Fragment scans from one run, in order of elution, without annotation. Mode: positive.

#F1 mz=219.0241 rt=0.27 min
219.023, 100; 104.072, 50; 172.096, 42; 116.066, 39; 200.042, 19;
87.041, 18; 191.052, 14; 193.016, 11; 202.086, 10; 160.097, 9;
101.957, 8; 165.021, 8; 173.029, 8; 173.098, 8; 174.080, 8;
190.035, 7; 143.016, 7; 214.009, 7

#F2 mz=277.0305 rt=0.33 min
144.100, 100; 212.007, 28; 221.010, 21; 198.012, 18; 84.081, 17;
145.104, 17; 189.002, 14; 192.010, 13; 166.002, 12; 146.004, 12;
178.114, 12; 216.067, 10; 219.886, 10; 143.001, 10; 213.119, 10;
211.985, 10; 143.118, 9; 97.027, 9

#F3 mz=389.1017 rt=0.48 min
389.102, 100; 209.031, 10; 238.042, 10; 147.045, 9; 344.145, 8;
300.086, 7; 323.096, 7; 140.081, 6; 180.081, 6; 193.031, 6;
286.084, 6; 264.839, 5; 346.087, 5; 155.002, 5; 227.038, 5;
251.045, 5; 158.995, 5; 97.011, 5

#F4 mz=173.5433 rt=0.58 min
171.040, 100; 150.015, 15; 162.035, 9; 128.019, 5; 161.044, 5;
137.028, 5; 138.998, 5; 172.041, 4; 148.033, 4; 86.093, 4;
119.017, 4; 98.976, 4; 113.018, 4; 109.100, 3; 112.076, 3;
122.018, 3

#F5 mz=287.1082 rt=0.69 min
287.111, 100; 200.081, 25; 185.089, 21; 158.962, 17; 128.070, 15;
182.973, 15; 264.916, 15; 169.129, 14; 189.035, 14; 277.213, 14;
229.074, 14; 261.061, 14; 262.939, 14; 284.945, 14; 240.908, 12;
112.081, 12; 106.058, 11; 263.984, 11

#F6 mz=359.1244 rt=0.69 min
238.106, 100; 239.112, 14; 140.065, 11; 218.068, 11; 166.059, 9;
151.042, 9; 357.115, 8; 258.089, 8; 135.066, 8; 177.053, 7;
149.053, 6; 315.962, 6; 163.054, 6; 196.086, 6; 263.119, 6;
292.016, 6; 316.067, 6; 137.058, 6

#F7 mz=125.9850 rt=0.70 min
84.958, 100; 102.968, 19; 79.053, 10; 125.984, 9; 102.020, 9

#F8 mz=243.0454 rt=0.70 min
243.047, 100; 189.056, 39; 131.051, 26; 188.080, 15; 139.048, 13;
150.033, 13; 187.040, 13; 215.078, 11; 159.048, 9; 215.008, 9;
136.928, 9; 126.003, 9; 155.035, 9; 237.140, 9; 201.055, 8;
173.058, 8; 145.025, 7; 192.968, 7

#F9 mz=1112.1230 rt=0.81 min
191.116, 100; 160.074, 38; 192.119, 15; 148.074, 8; 161.078, 6;
193.123, 3

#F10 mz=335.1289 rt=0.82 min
335.131, 100; 266.996, 9; 102.054, 8; 311.954, 6; 127.118, 6;
177.006, 5; 194.087, 5; 333.120, 5; 164.989, 5; 150.045, 4;
188.060, 4; 205.062, 4; 271.871, 4; 314.878, 4; 106.087, 4;
165.052, 4; 178.923, 4; 213.956, 4

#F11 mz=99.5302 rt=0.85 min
96.010, 100; 87.002, 63; 97.991, 61

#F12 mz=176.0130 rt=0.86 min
158.001, 100; 116.071, 97; 106.993, 79; 160.984, 57; 173.952, 49;
143.009, 46; 102.969, 44; 107.990, 44; 159.971, 39; 153.083, 38;
122.018, 35; 138.950, 33; 149.061, 33; 83.048, 29; 141.052, 29;
145.030, 26; 103.999, 25

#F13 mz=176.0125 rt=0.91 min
166.988, 100; 143.031, 52; 130.086, 45; 170.970, 45; 145.951, 41;
138.017, 35; 150.010, 35; 106.989, 33; 159.067, 33; 159.007, 32;
157.993, 30; 157.982, 29; 84.955, 21

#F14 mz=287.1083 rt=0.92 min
287.108, 100; 156.065, 30; 202.070, 16; 243.094, 13; 184.063, 12;
262.939, 12; 263.898, 11; 244.949, 11; 269.123, 10; 225.978, 9;
241.156, 9; 265.066, 9; 281.911, 9; 220.936, 8; 280.932, 8;
282.924, 7; 219.048, 7; 239.052, 7

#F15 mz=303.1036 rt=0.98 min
303.102, 100; 301.124, 37; 259.094, 19; 156.063, 9; 288.070, 6;
286.934, 5; 184.083, 4; 229.048, 4; 249.029, 4; 184.066, 4;
210.085, 4; 282.898, 4; 275.010, 3; 215.033, 3; 301.184, 3;
150.970, 3; 295.030, 3; 83.046, 3

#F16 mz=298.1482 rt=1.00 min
119.067, 100; 145.047, 54; 101.059, 42; 81.069, 32; 163.056, 28;
99.077, 24; 261.133, 18; 85.030, 18; 108.055, 18; 296.176, 17;
105.038, 16; 91.034, 15; 146.047, 15; 236.041, 15; 191.058, 14;
250.068, 13; 129.103, 13; 260.192, 13

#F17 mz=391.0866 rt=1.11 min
127.038, 100; 143.031, 41; 389.188, 36; 125.026, 27; 163.037, 23;
169.047, 22; 375.093, 19; 231.051, 17; 367.042, 17; 163.117, 16;
389.098, 16; 145.046, 16; 375.119, 16; 85.030, 15; 146.054, 15;
144.038, 13; 291.088, 13; 230.039, 11

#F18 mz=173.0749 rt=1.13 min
127.069, 100; 150.071, 38; 173.073, 6; 118.060, 3; 166.076, 3

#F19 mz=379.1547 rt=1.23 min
379.153, 100; 233.147, 6; 233.026, 6; 377.122, 5; 217.101, 5;
151.039, 4; 191.027, 4; 234.989, 4; 202.083, 4; 145.045, 4;
332.075, 4; 275.154, 4; 129.052, 3; 119.046, 3; 182.071, 3;
264.188, 3; 321.133, 2; 132.106, 2

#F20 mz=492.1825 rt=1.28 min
492.181, 100; 407.156, 65; 286.080, 53; 278.111, 49; 260.101, 31;
258.087, 27; 86.032, 16; 147.040, 13; 490.162, 12; 490.671, 11;
120.043, 11; 314.123, 10; 134.070, 10; 430.411, 9; 229.071, 9;
425.097, 8; 232.109, 8; 260.068, 8

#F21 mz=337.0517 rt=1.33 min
337.053, 100; 317.110, 12; 145.058, 10; 160.102, 8; 335.118, 7;
85.026, 7; 97.025, 6; 295.052, 4; 302.085, 4; 103.051, 4;
214.120, 4; 219.010, 4; 243.029, 4; 83.047, 3; 121.062, 3;
174.081, 3; 335.166, 3; 137.102, 3

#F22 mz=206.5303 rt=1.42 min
105.032, 100; 178.046, 28; 132.043, 17; 184.964, 17; 91.053, 14;
188.073, 13; 161.089, 13; 106.044, 12; 133.984, 12; 143.994, 11;
120.080, 11; 143.005, 11; 184.181, 11; 83.047, 11; 177.051, 11;
185.023, 11; 189.128, 11; 158.996, 10

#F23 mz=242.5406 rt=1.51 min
230.043, 100; 239.048, 88; 232.095, 45; 172.033, 29; 237.024, 20;
189.054, 19; 163.028, 18; 107.049, 17; 221.037, 16; 219.012, 15;
213.049, 14; 193.004, 13; 218.991, 12; 193.046, 12; 168.973, 11;
177.054, 11; 105.032, 10; 153.086, 10

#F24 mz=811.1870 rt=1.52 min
425.103, 100; 177.052, 16; 426.105, 11; 209.152, 8; 429.213, 8;
431.147, 6; 228.095, 5; 425.040, 5; 387.101, 5; 427.198, 5;
179.063, 5; 499.132, 5; 430.203, 5; 413.146, 4; 427.106, 4;
424.100, 4; 307.094, 4; 653.663, 4

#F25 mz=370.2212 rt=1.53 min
177.053, 100; 145.026, 33; 178.058, 19; 370.218, 16; 130.085, 14;
171.139, 10; 149.055, 8; 197.015, 7; 215.023, 6; 208.093, 6;
147.043, 4; 159.002, 4; 105.018, 4; 160.990, 4; 134.994, 3;
177.011, 3; 176.932, 3; 266.994, 3

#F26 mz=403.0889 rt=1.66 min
177.051, 100; 222.072, 48; 145.047, 37; 259.107, 37; 193.121, 33;
401.093, 28; 223.128, 23; 401.134, 23; 127.039, 21; 307.075, 21;
401.183, 20; 105.017, 19; 111.059, 17; 331.128, 17; 239.122, 16;
205.086, 14; 231.047, 13; 351.094, 13

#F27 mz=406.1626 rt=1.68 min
177.054, 100; 406.163, 64; 259.108, 62; 162.021, 46; 145.029, 33;
262.111, 15; 279.131, 14; 179.050, 12; 261.110, 12; 174.093, 10;
233.026, 10; 156.084, 10; 216.072, 9; 157.069, 9; 260.120, 9;
404.197, 9; 333.147, 9; 178.059, 9

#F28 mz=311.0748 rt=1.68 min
91.053, 100; 309.115, 16; 158.997, 8; 151.038, 8; 173.015, 8;
208.997, 8; 177.054, 7; 261.012, 7; 92.054, 7; 183.081, 7;
279.706, 7; 119.046, 6; 132.043, 6; 202.997, 6; 211.233, 6;
291.096, 6; 83.048, 6; 273.069, 6

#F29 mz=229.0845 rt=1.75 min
229.084, 100; 175.037, 12; 214.063, 6; 159.042, 5; 213.057, 4;
185.061, 4; 187.039, 4; 209.977, 3; 140.072, 3; 85.030, 3;
179.976, 3; 208.061, 3; 218.083, 2; 137.056, 2; 168.931, 2;
199.119, 2; 135.002, 2; 182.091, 2

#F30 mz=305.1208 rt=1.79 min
127.037, 100; 231.048, 32; 81.033, 16; 259.098, 11; 99.044, 11;
213.036, 8; 287.146, 6; 260.095, 4; 227.066, 4; 147.031, 4;
109.024, 4; 87.005, 4; 145.045, 4; 214.042, 4; 85.025, 4;
232.051, 3; 299.026, 3; 100.052, 3

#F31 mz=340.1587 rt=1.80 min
176.069, 100; 177.070, 24; 127.035, 16; 85.028, 13; 105.018, 12;
249.059, 12; 145.044, 11; 340.164, 10; 178.073, 9; 231.044, 8;
99.041, 8; 285.016, 5; 189.025, 5; 104.999, 4; 245.046, 4;
159.026, 4; 207.038, 4; 282.974, 3

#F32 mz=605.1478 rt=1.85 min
605.149, 100; 603.135, 37; 473.101, 15; 177.052, 11; 311.067, 9;
443.111, 9; 455.092, 8; 587.140, 7; 474.110, 6; 365.063, 5;
383.071, 5; 233.025, 5; 475.102, 4; 115.041, 4; 485.121, 4;
603.299, 4; 199.037, 4; 433.064, 4

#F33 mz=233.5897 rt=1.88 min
222.081, 100; 147.115, 35; 207.137, 26; 224.045, 24; 223.089, 22;
177.011, 21; 158.994, 20; 231.085, 19; 145.063, 16; 223.065, 16;
130.989, 14; 108.033, 14; 192.074, 14; 213.066, 13; 220.029, 13;
110.975, 12; 157.098, 12; 156.093, 12

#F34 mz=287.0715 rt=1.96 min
287.070, 100; 235.057, 17; 91.055, 12; 279.030, 11; 269.054, 11;
260.112, 10; 219.068, 9; 243.046, 8; 274.043, 8; 250.080, 8;
227.059, 8; 83.049, 7; 161.048, 7; 163.095, 7; 259.022, 7;
255.052, 7; 274.069, 7; 159.109, 7

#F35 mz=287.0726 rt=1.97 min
287.073, 100; 265.069, 12; 263.904, 8; 223.046, 8; 219.014, 7;
277.128, 7; 260.064, 6; 211.003, 5; 281.026, 5; 204.044, 5;
266.084, 5; 213.002, 4; 255.030, 4; 119.083, 4; 242.044, 4;
214.015, 4; 222.106, 4; 226.033, 4

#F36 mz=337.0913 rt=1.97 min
299.106, 100; 263.222, 84; 222.028, 67; 255.056, 67; 267.001, 64;
301.097, 64; 261.084, 62; 177.006, 60; 185.044, 60; 129.025, 59;
283.046, 59; 168.089, 57; 204.085, 57; 324.102, 57; 295.921, 55;
288.046, 53; 150.091, 52; 198.062, 52

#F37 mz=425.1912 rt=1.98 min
425.191, 100; 365.171, 11; 177.053, 7; 147.092, 6; 160.099, 5;
189.109, 4; 99.041, 4; 423.166, 4; 193.082, 3; 263.144, 3;
153.053, 3; 109.025, 3; 147.115, 3; 239.064, 3; 163.058, 3;
324.158, 3; 133.100, 3; 145.033, 3

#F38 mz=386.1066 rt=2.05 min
138.054, 100; 120.045, 69; 207.064, 46; 350.099, 35; 177.051, 30;
223.127, 29; 121.063, 27; 207.137, 26; 210.052, 23; 147.044, 20;
162.054, 20; 180.063, 19; 340.121, 18; 208.076, 17; 153.049, 17;
206.086, 16; 266.035, 16; 87.039, 15

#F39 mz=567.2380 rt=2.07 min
567.242, 100; 481.201, 60; 259.116, 28; 482.203, 17; 227.164, 11;
299.106, 8; 565.162, 8; 284.113, 8; 483.210, 7; 302.122, 7;
207.061, 7; 127.037, 7; 565.255, 7; 316.083, 6; 209.154, 6;
564.273, 6; 463.209, 6; 237.031, 5

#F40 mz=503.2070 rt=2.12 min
207.063, 100; 503.207, 68; 175.036, 26; 369.121, 25; 147.040, 10;
208.067, 10; 341.148, 6; 370.120, 5; 177.050, 4; 207.028, 4;
501.234, 4; 85.029, 4; 119.083, 4; 363.059, 4; 219.171, 3;
137.056, 3; 147.115, 3; 193.050, 3

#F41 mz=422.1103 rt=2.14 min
313.096, 100; 399.096, 80; 269.100, 61; 83.047, 54; 295.083, 40;
207.135, 37; 176.069, 28; 208.139, 28; 251.089, 26; 259.063, 26;
277.074, 26; 127.039, 25; 185.049, 25; 274.155, 21; 151.118, 20;
311.124, 20; 261.111, 19; 145.048, 18

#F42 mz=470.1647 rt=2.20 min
222.111, 100; 177.054, 44; 470.163, 21; 223.116, 13; 145.027, 9;
147.088, 9; 468.160, 8; 223.057, 8; 222.067, 7; 336.706, 7;
325.096, 7; 450.130, 7; 121.100, 6; 289.136, 6; 448.123, 6;
225.145, 6; 127.033, 6; 231.052, 6

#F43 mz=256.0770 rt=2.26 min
207.139, 100; 256.079, 76; 189.133, 42; 225.081, 40; 244.076, 36;
219.016, 32; 177.006, 30; 98.974, 29; 237.102, 28; 119.086, 25;
244.998, 24; 110.072, 22; 217.044, 21; 195.016, 20; 203.034, 20;
208.140, 19; 238.086, 19; 237.035, 18

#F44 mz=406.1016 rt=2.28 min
406.100, 100; 359.039, 19; 129.053, 15; 85.027, 15; 231.050, 14;
219.015, 14; 333.071, 14; 377.046, 14; 259.046, 12; 261.053, 12;
127.037, 11; 153.019, 10; 396.064, 10; 342.088, 9; 182.996, 9;
137.093, 8; 361.131, 8; 393.038, 7

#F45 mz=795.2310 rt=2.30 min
795.233, 100; 793.211, 63; 347.083, 24; 487.120, 18; 485.096, 14;
467.092, 13; 377.062, 11; 187.058, 10; 318.037, 10; 303.080, 10;
612.196, 9; 778.392, 9; 471.191, 9; 162.068, 8; 365.130, 8;
673.173, 7; 188.070, 7; 326.146, 7

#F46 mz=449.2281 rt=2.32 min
449.225, 100; 345.150, 29; 160.077, 21; 165.089, 20; 205.134, 15;
137.092, 12; 201.109, 12; 183.100, 10; 119.083, 10; 290.111, 9;
214.118, 9; 447.180, 9; 149.095, 8; 289.079, 8; 242.119, 7;
127.040, 7; 299.059, 7; 109.102, 7

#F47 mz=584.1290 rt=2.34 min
584.130, 100; 387.037, 53; 405.047, 50; 455.092, 43; 313.068, 37;
565.151, 25; 456.101, 20; 369.024, 20; 518.106, 17; 283.058, 17;
437.087, 17; 489.070, 16; 398.089, 13; 419.066, 12; 518.609, 12;
417.044, 12; 438.096, 12; 406.048, 11

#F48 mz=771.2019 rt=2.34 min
303.048, 100; 609.145, 24; 301.072, 17; 463.120, 16; 610.142, 11;
313.067, 9; 127.038, 8; 304.051, 8; 145.046, 7; 587.130, 6;
626.174, 5; 271.078, 5; 464.118, 5; 625.175, 5; 445.116, 4;
103.039, 4; 611.170, 4; 307.101, 3

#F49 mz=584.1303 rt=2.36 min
584.129, 100; 313.071, 41; 387.037, 32; 405.056, 26; 455.091, 23;
369.028, 17; 207.064, 13; 489.069, 11; 397.091, 10; 433.116, 9;
565.155, 9; 566.168, 9; 429.046, 8; 335.060, 8; 314.072, 8;
434.109, 8; 467.092, 8; 417.047, 8

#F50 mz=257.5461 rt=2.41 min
205.048, 100; 254.955, 81; 254.042, 76; 200.046, 74; 227.074, 74;
158.972, 73; 119.085, 71; 216.936, 71; 246.032, 70; 189.127, 67;
188.030, 66; 229.046, 66; 131.002, 63; 189.054, 63; 217.044, 60;
191.024, 54; 229.105, 54; 144.090, 53

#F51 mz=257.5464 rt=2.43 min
229.051, 100; 205.050, 93; 191.026, 37; 219.097, 35; 218.038, 33;
207.130, 32; 252.969, 32; 230.050, 32; 189.128, 30; 203.078, 28;
236.284, 28; 237.033, 28; 196.077, 25; 209.019, 24; 199.082, 23;
246.042, 22; 149.096, 22; 233.049, 22

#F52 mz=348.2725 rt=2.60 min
348.274, 100; 328.077, 23; 329.120, 18; 330.261, 14; 219.016, 10;
153.018, 10; 121.066, 9; 346.242, 9; 264.072, 8; 273.072, 8;
317.089, 8; 288.218, 7; 310.070, 7; 319.082, 7; 329.038, 7;
255.081, 7; 93.067, 6; 135.030, 6

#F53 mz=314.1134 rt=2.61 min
149.058, 100; 193.090, 27; 296.124, 25; 97.987, 22; 271.105, 22;
147.044, 20; 304.026, 19; 171.071, 18; 293.134, 16; 144.069, 16;
126.062, 15; 161.031, 15; 217.090, 15; 222.040, 14; 202.095, 14;
207.063, 14; 225.099, 14; 111.040, 13

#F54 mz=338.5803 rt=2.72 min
271.057, 100; 318.062, 26; 327.069, 25; 151.040, 15; 271.099, 14;
158.983, 14; 317.064, 14; 321.128, 12; 272.062, 11; 309.060, 10;
279.072, 10; 312.140, 10; 325.109, 10; 206.998, 9; 277.008, 9;
134.991, 8; 221.038, 8; 79.055, 8

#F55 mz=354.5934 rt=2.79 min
343.084, 100; 303.085, 76; 325.073, 74; 177.053, 56; 203.017, 48;
334.080, 27; 177.005, 26; 219.020, 25; 149.068, 21; 307.989, 17;
153.014, 16; 192.047, 16; 319.213, 15; 252.269, 15; 183.003, 14;
275.013, 14; 329.117, 13; 132.056, 11

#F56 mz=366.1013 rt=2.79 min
343.084, 100; 334.079, 65; 325.074, 52; 303.083, 32; 153.017, 22;
177.052, 12; 237.025, 11; 301.068, 7; 359.043, 7; 261.053, 6;
219.018, 5; 344.023, 4; 344.086, 4; 221.032, 4; 345.082, 4;
203.021, 3; 195.024, 3; 251.024, 3

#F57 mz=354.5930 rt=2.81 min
343.083, 100; 334.078, 91; 303.084, 65; 325.069, 51; 153.019, 33;
219.014, 25; 304.082, 24; 143.000, 23; 252.044, 23; 326.089, 19;
324.820, 17; 85.028, 15; 250.053, 15; 133.083, 14; 292.031, 13;
203.018, 13; 344.084, 12; 228.035, 12

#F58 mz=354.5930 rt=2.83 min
343.081, 100; 334.077, 79; 153.017, 52; 325.073, 47; 303.085, 43;
177.055, 25; 233.002, 18; 189.031, 18; 328.153, 17; 344.090, 16;
203.017, 15; 343.988, 15; 343.046, 14; 205.037, 13; 317.066, 13;
321.087, 12; 326.088, 12; 260.032, 11

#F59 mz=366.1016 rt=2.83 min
343.086, 100; 334.081, 58; 325.075, 47; 303.085, 40; 207.063, 38;
153.017, 19; 177.053, 15; 219.016, 12; 147.043, 11; 237.025, 9;
301.072, 8; 203.020, 8; 175.039, 7; 345.085, 5; 326.081, 5;
359.045, 5; 333.076, 5; 344.090, 5

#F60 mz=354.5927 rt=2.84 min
301.068, 100; 343.083, 97; 303.081, 55; 286.045, 36; 333.064, 31;
153.015, 27; 334.082, 21; 179.016, 21; 177.053, 20; 247.058, 20;
331.176, 19; 200.981, 18; 216.091, 17; 243.016, 17; 302.076, 17;
270.051, 16; 302.106, 16; 334.124, 16

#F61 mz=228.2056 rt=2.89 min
183.148, 100; 228.205, 62; 187.037, 25; 156.135, 24; 175.038, 24;
159.044, 22; 184.152, 19; 137.063, 14; 219.898, 14; 199.110, 14;
187.076, 13; 185.967, 13; 213.050, 12; 216.068, 12; 185.054, 11;
215.055, 11; 219.032, 11; 222.079, 10

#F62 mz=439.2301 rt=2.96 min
439.231, 100; 189.148, 8; 153.127, 8; 304.112, 7; 124.927, 7;
155.141, 7; 135.116, 6; 181.046, 6; 399.115, 6; 107.030, 5;
291.047, 5; 397.170, 5; 145.968, 5; 261.028, 5; 313.050, 5;
365.833, 5; 211.132, 5; 261.188, 5

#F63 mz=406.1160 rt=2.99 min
297.099, 100; 279.090, 39; 383.100, 28; 298.101, 12; 315.116, 11;
280.090, 8; 233.079, 7; 271.111, 6; 225.166, 6; 333.124, 6;
383.056, 6; 235.737, 5; 387.081, 5; 207.056, 5; 339.102, 5;
404.013, 5; 269.100, 5; 368.115, 5

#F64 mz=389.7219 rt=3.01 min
389.722, 100; 185.104, 10; 387.179, 9; 340.212, 9; 324.165, 8;
376.222, 8; 235.136, 8; 375.723, 8; 202.130, 7; 130.066, 7;
298.163, 7; 351.222, 7; 194.129, 7; 175.040, 7; 167.036, 6;
307.192, 6; 295.035, 6; 113.082, 6

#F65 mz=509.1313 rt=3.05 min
207.063, 100; 509.127, 93; 494.177, 30; 165.091, 28; 369.117, 28;
175.039, 25; 177.055, 20; 145.050, 15; 377.048, 13; 503.093, 11;
303.077, 11; 147.045, 10; 364.063, 10; 201.165, 10; 495.185, 10;
451.171, 10; 119.048, 9; 121.100, 9

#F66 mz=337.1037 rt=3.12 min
337.101, 100; 327.097, 17; 190.031, 14; 289.082, 14; 149.069, 14;
328.083, 13; 159.118, 12; 185.079, 11; 291.122, 11; 321.182, 11;
145.050, 11; 244.041, 11; 304.880, 11; 312.930, 10; 208.067, 10;
283.076, 10; 293.175, 10; 317.070, 10

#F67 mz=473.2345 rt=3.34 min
473.237, 100; 191.143, 28; 471.180, 25; 177.053, 13; 245.097, 10;
207.067, 9; 159.115, 9; 272.926, 7; 458.246, 7; 145.029, 7;
133.097, 7; 161.084, 6; 209.071, 6; 231.059, 6; 249.181, 6;
470.107, 6; 430.149, 6; 97.030, 5

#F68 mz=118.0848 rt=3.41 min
118.084, 100; 113.022, 10

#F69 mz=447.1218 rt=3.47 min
447.126, 100; 314.140, 35; 377.048, 27; 359.042, 22; 287.068, 18;
305.094, 17; 303.084, 17; 322.675, 16; 395.058, 16; 383.029, 15;
166.084, 15; 202.071, 15; 293.069, 13; 378.046, 13; 445.172, 13;
188.069, 12; 145.071, 12; 429.677, 12

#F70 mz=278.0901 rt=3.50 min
226.065, 100; 235.069, 95; 259.091, 93; 229.049, 73; 203.017, 43;
173.093, 29; 260.097, 29; 237.077, 26; 177.004, 24; 206.065, 24;
244.080, 24; 187.037, 23; 133.063, 23; 256.100, 22; 147.115, 20;
269.079, 20; 187.114, 20; 81.068, 19

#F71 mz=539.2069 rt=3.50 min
539.208, 100; 453.172, 90; 454.173, 16; 167.031, 9; 435.165, 7;
537.240, 6; 289.083, 5; 393.147, 5; 507.490, 5; 436.161, 5;
281.073, 4; 123.115, 3; 537.201, 3; 497.656, 3; 409.369, 3;
453.741, 3; 498.485, 3; 369.128, 3

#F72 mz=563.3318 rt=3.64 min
563.333, 100; 143.067, 16; 233.112, 12; 160.076, 10; 207.064, 8;
125.059, 7; 145.052, 7; 215.101, 7; 159.076, 6; 251.121, 5;
133.070, 5; 205.125, 5; 187.115, 5; 318.105, 5; 123.040, 4;
388.898, 4; 177.053, 4; 145.092, 4

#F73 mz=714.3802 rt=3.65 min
714.386, 100; 207.062, 62; 347.069, 46; 169.128, 34; 405.119, 33;
177.053, 30; 369.122, 26; 711.218, 24; 133.026, 24; 491.181, 24;
322.145, 20; 197.125, 20; 657.607, 20; 212.140, 19; 402.153, 19;
225.768, 18; 365.151, 18; 463.356, 18

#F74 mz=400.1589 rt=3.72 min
134.058, 100; 296.115, 32; 152.069, 16; 400.158, 16; 380.173, 14;
369.087, 13; 233.036, 13; 346.129, 12; 360.104, 12; 149.090, 11;
207.063, 9; 247.034, 9; 329.155, 8; 398.160, 8; 342.424, 8;
185.097, 8; 209.108, 8; 384.156, 8

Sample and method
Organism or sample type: Citrus sinensis
MS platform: maXis 4G
Preparation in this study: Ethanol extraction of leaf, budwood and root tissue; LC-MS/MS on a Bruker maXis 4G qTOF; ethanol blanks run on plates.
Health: Survivor
Material: Budwood
Extract: ethanol
Disease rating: 2.5
Setting: orchard grove
Genotype: rootstock Sour Orange
Strain: Parson Brown scion
Dataset: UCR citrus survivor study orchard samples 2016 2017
